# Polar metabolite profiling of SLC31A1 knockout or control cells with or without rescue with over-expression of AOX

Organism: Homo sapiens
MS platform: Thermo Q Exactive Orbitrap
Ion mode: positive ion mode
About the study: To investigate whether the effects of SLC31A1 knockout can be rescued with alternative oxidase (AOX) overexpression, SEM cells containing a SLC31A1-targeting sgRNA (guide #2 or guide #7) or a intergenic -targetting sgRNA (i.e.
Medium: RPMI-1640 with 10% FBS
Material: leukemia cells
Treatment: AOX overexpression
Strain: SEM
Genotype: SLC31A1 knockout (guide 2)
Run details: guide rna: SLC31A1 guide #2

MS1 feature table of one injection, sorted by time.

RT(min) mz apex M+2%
10.58 303.070 6.2e4 -
10.58 429.123 6.2e4 -
10.58 362.069 5.8e4 -
10.58 333.081 5.5e4 -
10.58 384.112 4.7e4 -
10.58 290.087 4.2e4 -
10.58 243.060 4.1e4 -
10.60 276.071 3.5e5 -
10.60 304.066 3.4e5 -
10.60 448.119 2.5e5 -
10.60 338.071 2.2e5 -
10.60 261.060 2.1e5 -
10.60 264.071 1.9e5 -
10.60 174.040 1.9e5 -
10.60 349.087 1.9e5 -
10.60 167.034 1.5e5 -
10.60 252.993 1.3e5 -
10.60 279.070 1.3e5 -
10.60 307.076 8.9e4 -
10.60 348.091 8.0e4 -
10.60 336.103 7.4e4 -
10.60 139.039 7.0e4 -
10.60 185.044 6.5e4 -
10.60 241.067 6.4e4 -
10.60 388.029 6.2e4 -
10.60 197.045 6.1e4 -
10.60 327.070 5.2e4 -
10.60 351.102 4.9e4 -
10.60 433.107 4.6e4 -
10.60 467.130 4.4e4 -
10.60 475.068 4.0e4 -
10.63 339.102 4.5e5 -
10.63 442.062 4.1e5 -
10.63 275.040 3.5e5 -
10.63 411.112 3.1e5 -
10.63 334.076 3.0e5 -
10.63 219.050 2.9e5 -
10.63 350.070 2.2e5 -
10.63 277.055 1.4e5 -
10.63 282.081 1.3e5 -
10.63 447.017 1.3e5 -
10.63 213.039 1.2e5 -
10.63 245.065 9.9e4 -
10.63 357.080 9.6e4 -
10.63 458.022 8.8e4 -
10.63 332.060 8.6e4 -
10.63 236.076 8.6e4 -
10.63 340.113 8.6e4 -
10.63 476.033 8.3e4 -
10.63 225.039 8.0e4 -
10.63 438.094 7.5e4 -
10.63 205.082 7.5e4 -
10.63 183.029 6.9e4 -
10.63 200.040 6.6e4 -
10.63 171.029 5.6e4 -
10.63 405.099 5.1e4 -
10.63 195.029 4.9e4 -
10.63 367.069 4.8e4 -
10.63 258.080 4.5e4 -
10.63 343.064 4.4e4 -
10.63 392.968 4.2e4 -
10.63 150.055 4.1e4 -
10.65 258.061 1.6e5 -
10.65 265.055 1.2e5 -
10.65 441.065 1.1e5 -
10.65 389.081 9.0e4 -
10.65 383.117 8.6e4 -
10.65 361.075 7.4e4 -
10.65 328.076 7.2e4 -
10.65 431.092 7.1e4 -
10.65 292.066 6.5e4 -
10.65 330.044 5.8e4 -
10.65 259.056 5.4e4 -
10.65 376.096 5.1e4 -
10.65 137.023 4.9e4 -
10.65 503.102 4.5e4 -
10.65 298.055 3.8e4 -
10.68 273.037 3.5e5 -
10.68 313.066 2.0e5 -
10.68 438.134 1.9e5 -
10.68 312.092 1.4e5 -
10.68 365.105 1.3e5 -
10.68 201.039 1.1e5 -
10.68 246.985 1.0e5 -
10.68 345.080 7.5e4 -
10.68 313.029 6.8e4 -
10.68 175.071 6.2e4 -
10.68 299.037 6.0e4 -
10.68 309.092 5.6e4 -
10.68 241.033 4.6e4 -
10.68 291.047 4.4e4 -
10.68 426.068 4.0e4 -
10.70 335.058 4.3e5 -
10.70 330.102 3.6e5 -
10.70 387.063 3.3e5 -
10.70 141.018 2.8e5 -
10.70 319.063 1.9e5 -
10.70 331.076 1.8e5 -
10.70 346.123 6.8e4 -
10.70 215.066 6.7e4 -
10.70 300.092 6.7e4 -
10.70 425.092 6.3e4 -
10.70 310.124 6.1e4 -
10.70 168.011 5.9e4 -
10.70 494.126 5.6e4 -
10.70 351.031 5.0e4 -
10.70 355.065 5.0e4 -
10.70 322.094 3.9e4 -
10.70 420.124 3.8e4 -
10.73 128.034 4.2e5 -
10.73 295.065 2.3e5 -
10.73 317.060 2.3e5 -
10.73 155.034 1.2e5 -
10.73 182.045 9.6e4 -
10.73 746.095 6.8e4 -
10.73 465.145 6.6e4 -
10.73 180.050 5.9e4 -
10.73 403.037 5.6e4 -
10.73 387.033 5.4e4 -
10.73 597.999 5.0e4 -
10.75 589.043 1.7e5 -
10.75 381.082 1.4e5 -
10.75 213.098 1.1e5 -
10.75 567.059 7.3e4 -
10.75 236.124 5.7e4 -
10.75 464.100 5.5e4 -
10.75 316.065 5.2e4 -
10.75 286.076 4.6e4 -
10.75 358.134 4.3e4 -
10.75 209.044 3.9e4 -
10.78 155.082 2.9e5 -
10.78 363.091 2.1e5 -
10.78 376.133 1.1e5 -
10.78 231.050 1.1e5 -
10.78 391.043 9.3e4 -
10.78 365.057 6.4e4 -
10.78 737.991 5.5e4 -
10.78 480.133 4.9e4 -
10.78 311.179 3.6e4 -
10.80 508.002 3.8e5 -
10.80 634.997 7.8e4 -
10.80 143.082 4.3e4 -
10.80 300.071 3.6e4 -
10.83 335.071 2.8e5 -
10.83 97.028 2.2e5 -
10.83 468.004 1.7e5 -
10.83 809.006 1.2e5 -
10.83 570.997 1.1e5 -
10.83 97.027 1.0e5 -
10.83 769.077 6.4e4 -
10.83 448.972 5.8e4 -
10.83 184.181 5.0e4 -
10.86 529.971 1.1e5 -
10.86 381.102 9.0e4 -
10.86 172.108 8.3e4 -
10.86 176.038 6.9e4 -
10.86 830.990 5.6e4 -
10.86 442.964 5.6e4 -
10.86 464.974 4.5e4 -
10.88 463.071 2.4e5 -
10.88 280.066 1.3e5 -
10.88 452.102 1.1e5 -
10.88 480.097 1.0e5 -
10.88 362.082 8.1e4 -
10.88 523.129 7.3e4 -
10.88 184.098 6.5e4 -
10.88 371.059 5.2e4 -
10.88 321.081 4.1e4 -
10.88 233.077 3.6e4 -
10.91 359.069 2.5e5 -
10.91 164.055 1.9e5 -
10.91 407.128 1.6e5 -
10.91 177.051 1.2e5 -
10.91 206.114 1.1e5 -
10.91 134.045 9.0e4 -
10.91 363.066 8.3e4 -
10.91 768.059 7.6e4 -
10.91 277.066 6.6e4 -
10.91 420.084 5.5e4 -
10.91 227.066 5.2e4 -
10.91 161.165 4.8e4 -
10.91 183.076 3.2e4 -
10.93 152.057 3.2e5 -
10.93 463.107 1.1e5 -
10.93 485.053 8.3e4 -
10.93 375.042 4.3e4 -
10.93 291.032 4.2e4 -
10.93 95.060 3.6e4 -
10.96 303.047 3.3e5 -
10.96 247.056 1.5e5 -
10.96 386.046 1.1e5 -
10.96 334.087 7.8e4 -
10.96 382.107 5.6e4 -
10.96 321.057 5.5e4 -
10.96 567.111 4.0e4 -
10.98 308.097 1.5e5 -
10.98 370.096 1.1e5 -
10.98 361.037 5.8e4 -
10.98 343.039 5.5e4 -
10.98 491.044 4.5e4 -
